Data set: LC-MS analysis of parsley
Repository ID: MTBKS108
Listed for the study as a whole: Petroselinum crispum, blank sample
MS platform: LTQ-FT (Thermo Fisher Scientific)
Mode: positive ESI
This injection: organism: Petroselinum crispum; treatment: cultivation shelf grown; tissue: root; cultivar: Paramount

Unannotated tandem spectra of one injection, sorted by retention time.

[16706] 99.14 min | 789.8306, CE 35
317.2198|84  321.2043|67  340.2977|82  417.2107|218  480.4460|68  495.3125|112  563.5367|209  575.3521|93  589.5033|120  611.4323|93  617.5413|155  619.5984|108  629.6430|180  643.7850|69  659.3755|75  669.1547|77  700.1011|106  701.4182|126  715.7126|66  717.4176|73  728.0701|99  731.5878|185  745.5724|189  753.7076|143  755.7055|70  757.6094|122  771.5727|1000  772.7369|327

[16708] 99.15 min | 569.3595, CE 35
263.3201|45  369.3647|58  377.2141|32  379.3937|73  390.3026|40  391.3182|24  401.4504|26  405.3195|59  519.3419|47  537.4393|1000  550.5512|45  551.4156|102

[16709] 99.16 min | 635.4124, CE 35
360.3355|51  375.3040|82  390.6533|85  401.2083|52  409.3538|171  421.3514|61  424.9180|52  448.9197|96  493.5090|630  494.5490|167  504.4291|63  505.6157|51  519.4592|52  535.3928|60  561.4975|56  573.6887|75  575.6288|215  584.7410|59  588.3622|55  589.4527|113  590.4485|82  591.4552|74  599.6155|64  602.7936|69  603.7818|95  616.5206|1000  617.4730|723  618.4819|74

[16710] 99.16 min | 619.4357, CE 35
331.3811|148  332.4100|93  347.8658|93  361.3012|100  373.3480|104  389.4774|178  403.1817|94  409.3967|1000  419.1958|96  425.4788|124  447.4355|310  500.5139|106  505.5158|340  506.5929|139  531.5189|150  543.6215|102  544.5906|150  559.5474|206  560.4443|113  561.5555|381  572.8196|193  573.7033|139  582.5833|108  583.5526|213  587.5192|166  600.6627|799  601.5607|888  602.5320|159

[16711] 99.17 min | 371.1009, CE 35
176.9954|30  181.1601|32  191.0272|29  201.0858|28  221.0034|26  222.9861|30  237.1409|33  255.1945|58  273.2780|25  282.9677|75  285.3461|36  297.2675|46  311.2301|47  313.2643|47  325.1618|29  327.0452|88  328.2469|72  335.4037|31  336.1828|28  338.2020|78  339.2584|144  341.3741|49  342.2988|103  343.3189|39  352.2996|382  353.2967|271  355.1142|1000  356.2453|35

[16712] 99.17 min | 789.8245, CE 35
384.1904|115  538.4568|149  550.0771|151  555.4481|131  571.4487|101  577.4156|115  585.3002|108  591.2247|155  601.6483|128  602.7501|106  629.6404|134  632.0966|105  643.3907|203  659.6288|163  661.8693|110  699.6496|102  701.4006|305  709.4958|125  715.5046|263  727.2012|194  728.1548|115  729.6194|599  745.5967|116  752.9583|172  757.5936|204  761.6063|196  771.5998|1000  772.6818|442

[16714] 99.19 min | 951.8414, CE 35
401.3515|24  431.2897|148  447.3262|33  449.3471|25  451.2684|36  682.5345|26  683.2728|57  685.4442|33  697.7033|218  698.8235|114  700.6104|25  701.5317|184  727.5655|26  769.9117|34  831.5063|34  869.7935|23  890.0524|22  908.0227|29  909.2569|30  918.5897|23  933.6187|35  934.6797|79  935.9268|1000  936.9579|465  951.8326|37

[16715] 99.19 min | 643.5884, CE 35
206.0443|28  221.0374|23  271.2373|23  284.2852|28  301.0322|24  389.3145|26  419.2986|56  445.2903|31  459.2541|36  471.6653|25  472.2968|48  481.5751|25  498.5397|23  500.5620|25  523.2322|411  539.3333|25  572.4719|31  573.4363|24  583.3270|38  584.6610|45  585.5913|36  595.3340|52  597.9571|38  599.3619|27  608.1574|34  608.7750|27  625.7663|140  627.1570|1000

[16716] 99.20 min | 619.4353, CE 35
271.0245|103  306.7462|81  341.1053|89  365.2111|79  389.4043|192  407.3539|134  409.3976|1000  431.3054|99  447.4650|205  461.4220|112  505.5792|211  506.4857|76  519.4022|77  531.4574|91  543.6123|105  557.6978|104  558.4827|79  559.5439|170  560.5709|108  561.4142|117  572.5099|85  573.5992|89  574.6802|96  583.5682|161  586.9211|203  587.9278|119  600.6420|719  601.5803|794

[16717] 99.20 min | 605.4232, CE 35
260.9575|87  345.1647|76  361.2080|83  367.3477|137  409.3412|639  410.3291|185  423.3340|124  426.1917|71  437.2949|139  447.2717|85  474.9716|92  485.5457|74  491.2983|139  500.3387|127  501.3576|454  517.3722|168  531.3958|109  543.3578|79  544.8879|127  545.5180|191  547.6729|148  561.5920|133  569.5508|103  573.3478|173  576.7860|92  586.6098|610  587.5189|1000  588.5327|90

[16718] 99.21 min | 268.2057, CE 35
107.0228|24  130.1285|68  131.0376|27  144.0980|41  156.0220|35  157.1059|26  158.1308|23  168.0182|82  169.0308|37  170.0390|90  181.1129|38  182.0674|1000  183.0763|235  184.0791|163  196.1140|663  197.1209|371  198.1082|123  210.0862|138  211.1164|84  212.1992|83  214.1085|73  224.1828|39  238.2059|57  240.2453|87  250.0945|30  252.1568|70  253.1602|44  266.2749|40

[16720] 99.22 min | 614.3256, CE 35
221.1277|133  267.1196|134  269.1529|245  270.1855|100  271.2244|138  282.1530|142  284.2083|93  309.1683|80  355.0022|208  356.1648|488  357.1082|1000  358.0883|725  359.1036|403  375.2604|188  415.3477|178  455.3344|81  478.9056|134  539.4774|158  553.4419|90  567.4426|293  568.3410|92  577.5832|168  581.1110|129  583.3973|285  585.4273|87  595.3975|606  596.5811|630  597.3746|868

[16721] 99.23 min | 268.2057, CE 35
107.0357|23  130.0691|64  144.0899|32  155.0920|22  156.1173|47  157.1010|28  158.0414|26  167.0482|31  168.0584|66  169.0436|50  170.0435|77  181.2223|50  182.0833|1000  183.0847|271  184.0626|114  196.0394|581  197.0690|354  198.1852|129  210.1008|163  211.1756|66  212.1913|58  214.2155|69  224.2397|47  238.1181|55  240.2966|69  252.1362|80  253.1350|33  266.3327|43

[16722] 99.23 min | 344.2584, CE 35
134.0248|77  147.9681|417  149.0355|1000  150.1435|77  162.0296|225  163.1314|208  174.0989|135  176.1411|266  178.1756|187  188.0653|109  189.2137|99  190.1846|335  191.1631|104  192.1276|870  202.2204|111  204.1607|107  216.0834|95  218.2068|100  230.1698|105  244.1686|177  246.2807|120  260.3007|126  284.2437|137  288.3427|262  302.3212|185  316.3448|114  325.3197|156  326.3023|248

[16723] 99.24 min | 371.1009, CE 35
133.1757|50  177.0679|53  203.2052|33  209.0068|41  211.1289|36  220.9621|48  233.0976|111  234.1234|259  239.0680|39  241.0882|47  258.9150|68  283.2413|47  299.2937|34  311.3754|75  313.1104|64  325.2845|52  326.3239|36  327.1889|37  328.1472|72  329.2681|53  334.1799|33  338.3010|87  339.2896|85  342.3375|123  352.3262|445  353.2734|546  355.1119|1000  356.4337|38

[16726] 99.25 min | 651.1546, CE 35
271.0471|1000  403.2662|37  433.0531|73  439.3442|31  475.3099|34  501.3075|25  509.5388|57  519.2551|682  520.3604|20  565.1743|30  577.2198|25  591.8146|33  593.5040|26  606.9097|35  614.9177|35  619.3880|22  632.1227|81  632.7491|353  633.6566|286

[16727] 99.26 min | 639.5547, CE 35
265.2809|122  282.2787|1000  283.3370|118  310.3802|28  371.3190|35  372.3694|65  389.4156|149  390.3312|211  391.4261|71  406.9187|47  407.9555|127  409.0654|40  529.5734|21  567.3992|20  582.4590|39  583.4656|24  594.6741|861  595.6564|193  605.4757|27  609.4417|52  612.6404|72  613.6068|39  622.5756|252  623.5717|209  624.6122|33

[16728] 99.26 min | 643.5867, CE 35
283.1829|79  329.6623|44  346.0773|37  388.0889|38  419.2108|69  459.2568|106  473.6528|41  496.4715|45  498.5851|65  503.5575|37  507.3178|33  523.2219|375  532.5659|42  559.2281|64  569.8759|36  583.2264|37  584.7108|47  585.5169|37  594.5298|40  595.2169|55  597.5242|96  598.4758|39  608.5732|53  612.4114|47  616.9361|36  625.9183|337  626.5510|352  627.3178|1000

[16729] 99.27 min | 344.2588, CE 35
134.0521|112  148.0587|599  149.0426|1000  162.0592|211  163.1103|221  174.1561|144  175.1142|68  176.1396|271  178.0854|205  186.1801|52  188.0490|85  189.1184|66  190.1897|318  192.1028|865  202.0936|154  204.2260|138  216.1430|97  218.2539|92  228.0886|52  230.1675|88  232.2744|66  244.1350|204  246.2045|101  260.3125|92  284.3528|122  288.2962|207  325.2683|217  326.3619|182

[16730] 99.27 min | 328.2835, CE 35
97.1161|33  111.0216|44  129.0518|49  143.9299|33  145.0296|44  146.0345|58  153.8054|31  172.1760|41  173.0808|35  183.0217|45  214.1057|38  215.1776|30  216.1186|28  228.1414|61  229.0153|37  234.0933|37  249.2313|66  250.3111|56  267.7456|35  270.3198|45  282.3253|151  284.3158|69  286.2353|390  292.1559|72  299.3276|42  300.3169|93  310.3038|1000  313.1543|41

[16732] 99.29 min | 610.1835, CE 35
221.0923|47  251.0248|21  266.9846|189  281.0417|91  284.9316|32  355.1221|1000  371.0031|42  415.1476|25  591.4597|74  592.6602|27

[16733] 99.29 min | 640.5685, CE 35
204.9244|42  247.2934|64  249.0805|27  265.3033|57  282.3483|766  369.3229|62  371.3519|130  372.3422|36  373.4175|39  387.2514|91  389.2557|683  390.3735|158  406.3510|94  406.9574|376  408.0109|80  429.9928|50  533.5078|33  563.5338|40  581.5136|97  582.9313|22  591.3342|26  594.7010|1000  603.4763|21  611.6087|125  612.6688|77  621.6128|490  622.5608|266  623.3000|49

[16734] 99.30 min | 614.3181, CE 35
223.2091|88  267.0276|146  269.1821|130  282.2958|103  284.3029|150  327.2643|108  353.2015|88  355.1400|371  356.0605|618  357.0980|1000  358.0696|886  359.1087|280  375.2103|137  399.3310|94  479.2537|204  521.1606|108  553.4551|91  556.2177|129  567.5115|367  570.5591|83  577.5135|183  578.6751|84  581.3520|179  583.2491|372  586.5259|120  595.5612|733  596.4744|389  597.2919|537

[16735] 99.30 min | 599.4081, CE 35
221.1301|93  277.0681|104  279.2584|106  289.2172|91  301.2090|96  321.2352|140  365.3961|161  375.2607|192  377.3512|423  379.3785|98  395.4792|92  415.2485|159  416.8943|110  431.4722|235  459.3663|231  479.0098|227  499.3831|127  515.4195|108  523.5001|100  539.4730|92  541.4732|218  542.6245|114  554.4926|97  557.4392|148  563.5492|337  581.5052|1000  582.6989|985  583.5228|426

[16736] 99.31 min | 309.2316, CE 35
93.9890|42  117.0470|46  118.0061|294  130.0615|40  144.0638|73  158.1726|39  182.0598|36  192.1123|1000  194.0862|34  196.1209|38  197.1294|35  209.1020|88  210.1802|125  211.0941|86  222.2090|66  223.1206|108  224.2288|83  225.1526|40  228.2199|29  237.0962|32  266.2971|43  268.2873|124  280.1127|39  281.2489|52  291.2267|112  292.2656|134  294.3428|62  307.2759|112

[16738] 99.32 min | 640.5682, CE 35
247.2570|76  265.3165|61  282.3019|904  371.3207|81  372.4473|42  387.2499|98  389.3339|495  390.3366|107  406.2931|64  406.9544|345  407.9583|146  429.7778|37  576.7029|26  581.5605|30  582.6091|25  594.7779|1000  603.4682|22  611.5910|131  612.7281|40  621.5923|373  622.5247|205  623.4001|29

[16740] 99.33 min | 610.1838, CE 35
221.0933|60  267.0527|193  281.1374|98  284.9315|38  355.0751|1000  371.0104|37  415.2161|34  549.3912|28  573.3772|45  577.0877|45  591.5722|184  592.5490|66  593.4194|34

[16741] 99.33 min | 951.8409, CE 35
431.1826|118  433.1831|27  449.1096|21  681.7971|22  682.9515|33  685.2203|21  691.2493|23  697.6894|203  698.5749|34  701.4658|141  905.4518|27  933.3896|156  934.7976|71  935.8936|1000

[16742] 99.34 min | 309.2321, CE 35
94.0217|39  117.0641|47  117.9954|284  130.0751|37  144.0598|38  157.9800|48  182.1679|25  183.1642|29  192.1230|1000  194.0666|38  196.2188|37  197.1639|61  208.1458|44  209.1034|78  210.0469|96  211.1545|76  222.1553|51  223.1272|110  224.1319|72  225.1513|48  228.2543|32  251.2249|28  266.2198|41  268.2122|134  291.2410|104  292.2859|132  294.3376|56  307.3131|122

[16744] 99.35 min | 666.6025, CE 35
269.2577|82  277.2391|61  288.2870|64  336.3384|81  337.3688|111  338.0142|62  373.4245|109  403.0297|167  414.3981|169  457.6541|62  466.6879|77  491.5961|81  528.6524|78  533.1828|75  538.2902|88  555.2655|64  565.4644|77  594.6078|66  595.6939|93  603.5618|91  609.5424|165  625.5597|158  631.6525|149  632.4937|80  635.6744|95  648.9652|471  649.7004|1000  650.7911|127

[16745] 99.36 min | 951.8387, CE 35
431.1256|157  431.7415|22  449.0322|48  475.0875|29  683.1884|21  685.5356|37  697.7108|209  701.5927|205  768.7584|30  797.6366|25  855.8762|20  891.4764|23  932.8635|36  933.6376|45  935.1396|218  935.9310|1000

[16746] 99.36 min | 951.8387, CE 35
431.1337|125  433.2326|22  447.0484|35  448.6960|22  449.3347|31  683.2994|56  697.6458|253  698.5959|39  701.5159|185  933.6460|35  935.8727|1000  936.9333|196

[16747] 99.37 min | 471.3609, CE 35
167.0728|134  193.2157|131  195.1643|129  207.1726|134  219.1005|189  221.1533|133  233.1929|218  247.1640|241  257.2819|176  261.1892|164  303.2974|183  305.3054|170  317.2551|194  329.3964|131  331.3034|354  332.3151|145  333.3500|380  341.3759|182  343.4114|125  345.2956|283  355.3715|195  359.3473|358  373.4067|460  387.4151|217  441.4529|144  443.4986|434  452.7424|168  453.4704|1000

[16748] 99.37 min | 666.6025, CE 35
369.2781|160  389.3200|402  412.3211|141  415.2127|130  417.3669|419  430.2869|160  443.4608|311  455.4959|125  483.3088|164  519.0942|136  529.3824|133  556.9119|162  567.2591|131  570.8083|235  574.2619|146  580.7215|288  608.3568|273  613.3591|124  623.7762|298  624.4757|155  625.6776|212  636.5044|162  640.6579|126  643.3503|235  644.5946|185  649.7072|591  650.6618|1000  651.4312|171

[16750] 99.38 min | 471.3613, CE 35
181.0546|111  193.0643|139  207.2041|145  219.0606|201  231.1286|120  233.1786|186  247.1556|162  255.1945|96  257.2544|160  261.2495|130  283.3537|109  302.2023|107  303.3259|178  317.1536|141  318.2729|133  319.3120|138  331.3275|283  332.3784|187  333.3991|419  341.2954|112  343.3148|136  345.3276|286  355.3759|116  359.2917|278  373.3148|355  387.4292|154  443.3808|369  453.3357|1000

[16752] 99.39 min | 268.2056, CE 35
130.0912|83  131.0735|70  157.1730|49  167.1159|47  168.0242|75  169.0396|114  170.0762|88  171.0998|67  182.0345|1000  183.1117|936  184.1160|276  185.0433|109  196.1688|541  197.1548|707  198.1100|337  199.0806|82  210.1496|159  211.1531|175  212.1831|93  214.1867|79  215.2500|61  225.2601|58  239.1725|70  240.1722|48  241.2587|83  251.1838|66  253.2085|63  266.2339|48

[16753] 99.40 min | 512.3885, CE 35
274.3429|83  330.3922|81  344.4187|142  346.3705|128  356.3777|94  372.4131|229  373.3315|143  374.4318|391  384.4211|94  386.3312|202  396.4824|99  398.3024|118  399.3917|68  400.4516|119  412.4049|92  413.4365|138  414.3309|120  427.5126|102  453.3726|71  456.5480|85  469.5398|89  470.5016|97  471.4635|133  482.1195|153  482.7396|174  484.5874|576  493.5516|770  494.5674|1000

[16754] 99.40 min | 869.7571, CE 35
245.2813|645  271.3071|60  373.1918|351  390.8375|84  429.4840|51  437.7637|59  454.4813|49  538.4899|52  599.3835|150  616.7361|90  617.7307|416  625.4815|1000  642.0637|128  643.0110|427  643.8903|141  705.6221|89  711.5469|72  713.6612|61  717.6692|52  728.9642|58  730.7667|88  739.9637|51  757.6899|57  771.6052|81  807.6824|75  823.7984|86  851.2828|629  851.9308|709

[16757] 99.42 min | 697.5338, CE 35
391.3073|176  405.3721|162  419.4922|177  442.8979|165  445.3141|208  447.4415|174  459.4334|190  473.5005|312  485.5021|210  487.5257|199  501.2253|158  515.2943|237  529.4490|213  533.6168|179  543.4944|241  557.4755|837  558.5020|410  559.5192|572  571.4974|412  585.6171|379  598.5168|228  599.6465|568  613.5349|165  641.1283|171  641.7646|178  669.6976|739  678.8498|161  679.6946|1000

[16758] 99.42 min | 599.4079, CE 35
228.9800|67  268.2405|68  329.2330|94  445.7640|114  460.7474|86  461.4403|80  469.4888|111  486.8630|88  499.5215|141  513.5078|69  515.4200|133  517.3422|87  519.2744|71  537.6443|112  539.5812|100  540.7321|99  541.4975|181  553.1847|190  554.6971|112  556.3823|97  557.6682|156  564.2899|68  566.8406|98  570.2591|88  571.4091|115  580.5864|1000  581.6406|681  582.5214|74

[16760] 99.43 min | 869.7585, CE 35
245.1470|688  372.7561|166  390.9271|107  465.4932|64  481.8157|103  494.2677|87  517.5397|65  569.5394|50  599.6049|151  604.4927|52  617.5042|172  625.5883|755  631.7896|60  642.6551|188  643.2629|195  653.0314|51  666.1276|61  729.6177|178  730.6735|95  731.6753|71  784.5058|52  801.3112|59  833.1345|78  850.1059|83  850.7520|140  851.7100|1000  852.7899|89  868.1445|108

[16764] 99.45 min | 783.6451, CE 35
243.1342|99  341.3691|146  355.3680|123  369.3927|93  427.3575|89  453.4947|1000  455.4838|231  513.3887|95  531.6168|301  533.4443|86  545.5729|114  571.5834|99  599.4407|91  633.6841|257  643.7006|255  644.6050|292  645.7304|486  655.6989|101  657.7274|183  670.6407|121  671.7285|514  683.8350|94  684.7823|220  685.7142|336  698.9149|91  699.7308|88  755.8325|100  765.5484|374

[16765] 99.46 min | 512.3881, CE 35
216.1963|98  231.1822|98  243.2267|96  330.2824|122  344.3731|103  356.3613|121  358.3664|128  370.3399|122  372.4104|268  373.3398|272  374.3989|525  382.3482|103  386.4291|140  396.4130|86  398.3768|94  413.4382|105  414.4800|195  428.4272|145  453.4732|227  456.5359|136  469.5755|100  470.5565|306  471.5035|228  482.4689|340  484.5134|623  493.5497|352  494.4943|1000  495.5231|185

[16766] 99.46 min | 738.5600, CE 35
460.4039|271  500.4465|211  528.5960|254  540.4584|248  541.6278|228  570.5784|323  584.4249|320  598.4256|581  599.5027|460  600.6108|1000  610.5611|204  612.5798|327  624.5552|307  625.5864|265  626.5408|298  638.5660|302  639.7681|471  640.7075|322  652.5949|252  679.7001|205  682.6672|413  696.6376|229  697.6883|394  708.7438|469  710.0182|207  710.7482|919  719.7429|465  720.6614|679

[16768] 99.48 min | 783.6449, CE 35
243.2831|69  269.1649|69  327.2522|92  329.3813|62  341.3248|104  355.3096|158  369.3546|112  453.4620|1000  455.4536|237  531.5861|317  533.6099|69  545.5500|80  559.4533|105  571.5400|76  573.2283|73  585.6673|72  631.6102|103  633.6464|182  643.6498|239  644.6157|268  645.6667|364  655.7917|102  657.7005|166  671.6735|419  684.8339|221  685.6909|267  699.7440|69  765.6307|323

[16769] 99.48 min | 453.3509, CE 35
179.1610|115  203.0839|171  205.1219|199  215.0109|217  217.1219|216  219.2130|126  229.1144|295  231.1546|187  241.2186|140  243.1863|517  255.1546|158  257.2088|333  269.2255|132  271.2119|202  283.1592|126  301.2812|171  303.3053|130  313.2683|277  315.3717|455  327.2850|373  341.2596|575  354.3919|174  355.3516|1000  369.4190|488  383.4188|177  421.4417|158  425.3022|164  435.2902|180

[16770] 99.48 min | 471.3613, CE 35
205.1626|249  207.1721|232  217.1613|277  219.0896|279  221.1760|210  229.1547|224  233.2073|319  234.1619|220  235.2438|206  247.0894|387  261.2208|281  317.3091|258  331.2791|523  332.3135|485  333.3170|1000  334.3563|350  345.2836|466  346.3310|371  359.2702|453  360.2955|279  372.4024|212  373.3611|649  374.3256|449  387.3720|302  442.3380|222  443.4382|483  453.4435|910  454.4600|960

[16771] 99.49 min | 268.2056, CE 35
107.0532|35  130.0387|92  131.0659|35  144.0575|46  156.0592|46  157.0460|41  167.0769|34  168.0572|94  169.0853|66  170.0662|80  171.0753|40  182.0050|1000  183.0704|546  184.1265|201  185.1938|50  196.0834|606  197.1093|496  198.1311|203  210.1400|169  211.1503|132  212.1382|60  214.1646|68  224.1123|38  238.1680|65  240.2262|69  241.1920|35  252.2231|42  266.2124|64

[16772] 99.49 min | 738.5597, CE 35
448.2944|196  458.0670|218  498.3499|214  528.5736|199  540.5067|280  542.5107|214  570.4933|245  582.6674|289  584.7526|291  597.5442|198  598.5678|518  599.5967|676  600.5606|924  610.5865|188  612.6568|318  625.5266|261  626.6321|250  638.6511|546  639.7230|285  640.6552|362  654.7283|190  682.6664|359  696.8419|191  697.8087|248  708.7285|476  710.7127|1000  719.6920|313  720.6717|525

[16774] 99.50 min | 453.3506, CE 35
203.1089|153  205.0402|204  215.1086|253  217.1813|208  219.1764|134  229.1356|356  231.1652|159  241.1911|138  243.1949|489  245.2345|135  255.1407|165  257.1260|353  269.1177|173  271.2795|180  283.2124|160  301.3176|201  313.1995|421  315.3506|383  327.3011|333  341.3956|648  354.3168|218  355.3213|1000  368.6875|198  369.3924|454  383.3719|177  421.2744|157  425.3783|155  435.3936|147

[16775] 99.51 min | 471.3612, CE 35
193.2123|220  195.1364|192  205.1415|221  207.1686|212  219.2094|333  221.1465|239  233.0912|282  243.1905|190  245.1824|215  247.2354|287  257.2311|259  261.2777|271  303.3229|208  317.3898|238  331.3499|485  332.3105|333  333.3034|911  334.3820|211  345.3134|480  346.3274|201  359.3183|460  373.3581|722  374.4450|229  387.3318|286  443.4565|484  444.4930|270  453.4388|1000  454.4785|513
